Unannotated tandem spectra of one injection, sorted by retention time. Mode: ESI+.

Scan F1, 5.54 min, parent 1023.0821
++++ (> 60 %):
360.1902
++ (5–25 %):
361.1945, 263.1394, 653.3569, 654.3767, 459.2571, 635.3718, 341.1725, 409.2463, 340.1537, 203.1048, 195.1140, 409.2179, 296.1853, 961.5497, 453.2326
+ (≤ 5 %):
467.7888, 625.3671, 720.0365, 510.3128, 786.4125, 326.2159

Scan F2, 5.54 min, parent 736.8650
++++ (> 60 %):
736.8620
+++ (25–60 %):
508.2691
++ (5–25 %):
630.3142, 381.2116, 583.3211, 409.2093, 600.3161, 310.1414, 229.1499, 292.1230, 245.1131, 337.1857, 727.8506, 169.1333, 728.3407, 715.3367, 623.3059, 245.0775, 727.3453, 355.1595, 480.2628, 296.1951

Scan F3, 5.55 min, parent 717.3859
++++ (> 60 %):
245.1105, 409.2053, 583.3184, 169.1326
+++ (25–60 %):
508.2768, 381.2143, 455.2660
++ (5–25 %):
584.3265, 197.1279, 310.1331, 246.1176, 472.2917, 296.1962, 342.1821, 480.2785, 555.3223, 358.2117, 682.4036, 292.1267, 311.1385, 509.2869, 456.2687

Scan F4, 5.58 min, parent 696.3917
++++ (> 60 %):
245.1131
+++ (25–60 %):
200.1380, 342.1798, 583.3231, 584.3193
++ (5–25 %):
228.1315, 246.1191, 638.3539, 537.2958, 169.1300, 456.2626, 120.0793, 217.1316, 195.1158, 126.0565, 620.3410, 472.2953, 155.1177, 622.0336, 230.1142, 455.2542, 417.7355

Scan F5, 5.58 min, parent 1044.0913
++++ (> 60 %):
245.1112
+++ (25–60 %):
827.4272, 583.3251
++ (5–25 %):
828.4243, 342.1805, 584.3290, 355.1637, 455.2661, 1032.6144, 246.1132, 472.2887, 356.1461, 228.1355, 810.3916, 585.3267, 638.3449
+ (≤ 5 %):
829.4478, 926.4877, 308.1966, 373.1829, 555.3217, 683.3884

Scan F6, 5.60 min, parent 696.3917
++++ (> 60 %):
245.1120
+++ (25–60 %):
200.1386
++ (5–25 %):
583.3240, 342.1765, 455.2633, 246.1095, 120.0802, 638.3575, 308.1933, 537.3099, 169.1299, 217.1357, 486.2680, 155.1174, 427.2743, 584.3246, 228.1368, 472.2864, 467.2747, 456.2621, 183.1099, 197.1278

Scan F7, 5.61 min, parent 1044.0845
++++ (> 60 %):
245.1129
+++ (25–60 %):
827.4339, 583.3235, 828.4363
++ (5–25 %):
246.1145, 584.3273, 1032.6147, 455.2659, 355.1630, 829.4412, 926.4938, 356.1542, 342.1782, 638.3569, 865.4937
+ (≤ 5 %):
555.3347, 472.2906, 373.1640, 933.5469, 1033.6399, 314.1818, 639.3690

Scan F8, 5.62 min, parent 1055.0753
++++ (> 60 %):
245.1122
+++ (25–60 %):
941.5172, 827.4302, 1055.0790
++ (5–25 %):
941.0107, 583.3181, 828.4263, 200.1382, 942.0140, 246.1129, 355.1586, 849.4362, 829.4309, 865.4752, 584.3277, 1033.6111, 715.2233, 818.9568, 308.1971, 810.4255, 409.2385, 228.1340

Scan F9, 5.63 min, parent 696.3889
++++ (> 60 %):
245.1123
+++ (25–60 %):
200.1392
++ (5–25 %):
583.3236, 342.1838, 455.2640, 584.3250, 638.3521, 217.1306, 246.1201, 486.2717, 229.1480, 427.2943, 620.3364, 141.1027, 183.1114, 308.1955, 409.2428, 110.0712, 355.1577, 440.2513, 472.2912, 314.1856

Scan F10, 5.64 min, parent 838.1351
++++ (> 60 %):
245.1115
+++ (25–60 %):
583.3256
++ (5–25 %):
827.4315, 340.1590, 653.3586, 453.2453, 584.3253, 455.2651, 342.1798, 638.3555, 226.1167, 821.4238, 635.3541, 828.4291, 246.1162, 555.3335, 427.2748, 654.3624, 546.2987, 395.2629, 822.4232, 456.2675

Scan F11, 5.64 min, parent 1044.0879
++++ (> 60 %):
245.1124
+++ (25–60 %):
583.3257, 827.4331, 246.1150
++ (5–25 %):
828.4274, 1032.6088, 584.3326, 1033.6144, 455.2713, 866.4675, 200.1387, 638.3588, 228.1323, 865.4786, 373.1685, 555.3360, 926.5028, 342.1753, 148.0583, 472.3012
+ (≤ 5 %):
356.1584, 456.2775

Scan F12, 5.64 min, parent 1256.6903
++++ (> 60 %):
827.4317, 245.1127
+++ (25–60 %):
583.3250, 653.3596, 828.4352
++ (5–25 %):
584.3198, 453.2441, 455.2570, 829.4446, 654.3687, 635.3445, 1033.6013, 1032.6094, 926.5125, 682.3868, 148.0611, 356.1492, 638.3442, 737.4203, 636.3427, 373.1630, 246.1128

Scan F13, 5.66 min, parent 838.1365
++++ (> 60 %):
245.1120
+++ (25–60 %):
583.3226
++ (5–25 %):
455.2631, 340.1627, 246.1166, 653.3564, 584.3289, 827.4262, 453.2458, 342.1761, 472.2875, 226.1190, 638.3433, 355.1617, 654.3589, 296.1948, 821.4097, 635.3508, 828.4438, 425.2516
+ (≤ 5 %):
834.4645, 197.1264

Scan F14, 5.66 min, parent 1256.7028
++++ (> 60 %):
827.4285, 245.1113, 583.3242
+++ (25–60 %):
828.4284, 653.3571
++ (5–25 %):
373.1685, 246.1168, 654.3586, 829.4396, 584.3259, 453.2441, 636.3412, 455.2627, 638.3624, 226.1188, 926.5077, 635.3463, 472.2979, 356.1459, 409.2458, 682.3966, 555.3238

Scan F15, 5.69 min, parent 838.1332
++++ (> 60 %):
245.1130
+++ (25–60 %):
583.3240
++ (5–25 %):
340.1602, 453.2442, 246.1151, 455.2658, 653.3560, 827.4269, 584.3320, 654.3629, 226.1196, 638.3537, 342.1797, 635.3527, 427.2744, 682.3944, 148.0576, 341.1695, 296.1932, 355.1633, 834.4754, 555.3334

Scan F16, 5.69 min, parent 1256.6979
++++ (> 60 %):
245.1131, 827.4312
+++ (25–60 %):
828.4364, 583.3218, 653.3654
++ (5–25 %):
584.3259, 455.2644, 1032.6156, 638.3574, 226.1167, 829.4428, 1033.5935, 453.2353, 654.3704, 682.4047, 340.1562, 625.3640, 635.3593, 373.1721, 209.0952, 540.2844, 355.1595

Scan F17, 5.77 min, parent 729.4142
++++ (> 60 %):
583.3265, 200.1370, 344.1794, 227.1014
+++ (25–60 %):
228.1330, 199.1090, 584.3279, 455.2596, 638.3483, 229.1174, 342.1734
++ (5–25 %):
472.2885, 537.3045, 183.1117, 217.1309, 245.1217, 639.3631, 211.1405, 195.1072, 620.3488, 126.0525, 242.1465

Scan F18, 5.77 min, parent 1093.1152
++++ (> 60 %):
344.1786
+++ (25–60 %):
926.4989
++ (5–25 %):
583.3218, 227.1011, 927.4969, 345.1818, 928.5038, 229.1187, 1025.5637, 865.4705, 247.1284, 584.3181, 472.2395, 1032.5991, 342.1809, 455.2644, 199.1055, 454.2245, 585.3239
+ (≤ 5 %):
326.1694, 427.2723, 638.3486

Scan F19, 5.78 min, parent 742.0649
++++ (> 60 %):
200.1379
+++ (25–60 %):
666.0164, 666.3572, 228.1283, 666.6841
++ (5–25 %):
633.6533, 638.3459, 183.1462, 155.1167, 201.1410, 667.0154, 199.1075, 344.1742, 475.2437, 308.1931, 583.3262, 634.3279, 505.2770, 474.7429, 184.1504, 211.1307, 464.2649

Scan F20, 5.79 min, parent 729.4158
++++ (> 60 %):
344.1808, 200.1386, 583.3226, 227.1021
+++ (25–60 %):
229.1180, 638.3555, 228.1332, 455.2636, 245.1243, 199.1072, 584.3317
++ (5–25 %):
409.2422, 345.1861, 169.1313, 620.3472, 342.1811, 217.1292, 486.2741, 183.1122, 358.2180, 308.1977, 639.3495

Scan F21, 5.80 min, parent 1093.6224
++++ (> 60 %):
344.1815
+++ (25–60 %):
926.4993, 927.4957
++ (5–25 %):
583.3215, 345.1848, 227.1009, 584.3259, 1032.6093, 247.1271, 342.1792, 472.2372, 928.4973, 199.1064, 455.2641, 865.4808, 1025.5619, 1033.6095
+ (≤ 5 %):
537.3051, 472.2909, 585.3219, 638.3325, 229.1146

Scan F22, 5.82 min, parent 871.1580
++++ (> 60 %):
344.1798
+++ (25–60 %):
583.3235, 227.1014, 653.3634, 453.2453
++ (5–25 %):
340.1602, 584.3243, 455.2617, 345.1813, 638.3475, 226.1167, 199.1066, 229.1174, 342.1793, 296.1946, 654.3615, 427.2679, 635.3470, 636.3344, 197.1275, 537.3013, 169.1312

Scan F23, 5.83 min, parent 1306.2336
++++ (> 60 %):
344.1802, 926.4939
+++ (25–60 %):
927.5021, 653.3630, 583.3214
++ (5–25 %):
345.1813, 654.3577, 227.1008, 928.5056, 472.2399, 1032.6039, 1025.5663, 635.3470, 453.2401, 454.2227, 584.3307, 636.3423, 342.1779, 340.1580, 929.5037, 1033.6163, 960.5392

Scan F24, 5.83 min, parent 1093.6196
++++ (> 60 %):
344.1811
+++ (25–60 %):
926.5013, 927.5065
++ (5–25 %):
583.3224, 227.1024, 345.1822, 229.1178, 199.1094, 584.3241, 928.5072, 455.2672, 1032.6176, 638.3451, 865.4722, 472.2417, 342.1812
+ (≤ 5 %):
247.1283, 454.2401, 682.3968, 473.2512, 228.1021, 1025.5627

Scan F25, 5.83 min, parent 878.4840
++++ (> 60 %):
344.1817
+++ (25–60 %):
583.3240, 345.1874, 340.1623, 653.3616, 227.0994, 453.2465, 197.1275
++ (5–25 %):
638.3484, 226.1150, 199.1062, 654.3729, 425.2417, 584.3287, 245.1215, 455.2627, 454.2402, 198.1220, 472.2890, 229.1259, 635.3562, 173.1221

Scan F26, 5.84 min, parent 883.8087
++++ (> 60 %):
344.1775, 340.1615, 226.1175
+++ (25–60 %):
817.0916, 453.2437, 817.4339, 816.7620, 425.2504, 227.0999, 653.3530, 454.2397, 654.3730
++ (5–25 %):
583.3329, 199.1098, 341.1629, 817.7625, 818.1038, 638.3453, 198.1220, 228.1005, 357.1916, 435.2274

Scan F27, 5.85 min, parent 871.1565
++++ (> 60 %):
344.1801
+++ (25–60 %):
583.3232, 227.1021, 199.1087
++ (5–25 %):
653.3577, 229.1181, 455.2607, 638.3480, 584.3246, 340.1603, 453.2433, 635.3528, 342.1803, 654.3599, 345.1845, 472.2885, 226.1192, 197.1254, 636.3397, 620.3376, 454.2311, 427.2695

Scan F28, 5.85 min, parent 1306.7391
++++ (> 60 %):
344.1810, 926.4973
+++ (25–60 %):
653.3644, 927.5028, 583.3260, 345.1880
++ (5–25 %):
227.1023, 453.2443, 654.3630, 584.3264, 1032.6090, 928.5089, 454.2301, 455.2597, 342.1822, 638.3436, 472.2350, 636.3354, 1025.5791, 1026.5695, 199.1080, 585.3234

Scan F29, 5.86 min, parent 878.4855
++++ (> 60 %):
344.1782
+++ (25–60 %):
583.3236, 453.2457, 653.3555, 227.0968, 245.1074, 345.1860
++ (5–25 %):
199.1043, 340.1588, 230.1143, 654.3633, 455.2704, 296.1905, 201.1263, 229.1184, 342.1800, 197.1274, 391.2364, 638.3458, 537.3182, 636.3447, 247.1264

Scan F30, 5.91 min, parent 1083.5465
++++ (> 60 %):
1083.5554
++ (5–25 %):
676.3488, 1055.5508, 365.2126, 839.4414, 1065.5380, 337.2157, 609.3649, 677.3791, 476.2143, 312.1480, 1081.9563, 260.2316, 363.1628, 473.2311, 900.8077, 771.9759, 763.3149, 495.2723, 448.2118, 695.1022, 366.2089

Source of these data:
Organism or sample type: Staphylococcus aureus
MS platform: impact
Study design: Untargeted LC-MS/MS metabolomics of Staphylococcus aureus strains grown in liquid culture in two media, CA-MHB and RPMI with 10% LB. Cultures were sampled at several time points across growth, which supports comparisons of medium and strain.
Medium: RPMI + 10% LB
Time: 1.50 h
Method: positive polarity, MS2
Strain: D712
Dataset: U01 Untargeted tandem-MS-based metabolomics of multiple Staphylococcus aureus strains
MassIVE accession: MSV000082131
